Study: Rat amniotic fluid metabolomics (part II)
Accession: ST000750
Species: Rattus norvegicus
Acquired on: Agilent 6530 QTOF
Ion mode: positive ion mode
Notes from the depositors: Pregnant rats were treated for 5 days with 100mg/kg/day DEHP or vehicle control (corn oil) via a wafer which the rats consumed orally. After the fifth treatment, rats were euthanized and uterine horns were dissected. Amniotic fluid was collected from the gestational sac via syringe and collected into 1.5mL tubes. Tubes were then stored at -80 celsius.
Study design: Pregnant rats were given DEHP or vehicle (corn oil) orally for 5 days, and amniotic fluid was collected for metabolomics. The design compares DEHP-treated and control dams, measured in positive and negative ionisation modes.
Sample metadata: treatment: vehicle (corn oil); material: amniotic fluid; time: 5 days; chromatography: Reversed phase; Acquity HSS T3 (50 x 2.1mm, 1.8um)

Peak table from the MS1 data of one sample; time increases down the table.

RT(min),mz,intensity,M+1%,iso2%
15.24,140.962,1.9e3,-,-
15.27,140.993,2.8e3,-,-
15.27,255.157,2.5e3,-,-
15.28,186.990,3.4e3,-,-
15.29,140.068,2.2e3,-,-
15.32,170.991,2.0e3,-,-
15.32,140.962,2.2e3,-,-
15.37,277.175,1.8e3,-,-
15.41,214.919,2.1e3,-,-
15.41,178.123,1.8e3,-,-
15.42,129.028,2.2e3,-,-
15.42,136.040,2.0e3,-,-
15.42,389.251,2.5e3,-,-
15.43,151.037,2.8e3,-,-
15.44,144.984,2.7e3,-,-
15.45,315.135,5.7e3,-,-
15.45,347.222,4.4e3,27,-
15.46,369.204,5.2e3,28,-
15.47,337.113,2.5e3,29,-
15.49,156.992,1.9e3,-,-
15.52,299.127,9.9e3,20,-
15.52,140.990,2.9e3,-,-
15.54,265.177,3.6e3,-,-
15.54,179.108,2.0e3,-,-
15.55,273.111,2.5e3,-,-
15.57,136.041,2.0e3,-,-
15.62,139.969,2.0e3,-,-
15.64,353.086,1.9e3,-,-
15.65,315.135,8.4e3,23,-
15.65,337.115,4.0e3,22,-
15.69,140.993,3.2e3,-,-
15.69,136.040,1.9e3,-,-
15.70,140.962,2.0e3,-,-
15.72,149.004,2.1e3,-,-
15.73,186.989,3.3e3,-,-
15.75,261.094,2.6e3,-,-
15.78,247.132,2.4e3,-,-
15.78,156.991,2.0e3,-,-
15.80,144.986,2.5e3,-,-
15.81,237.147,2.2e3,-,-
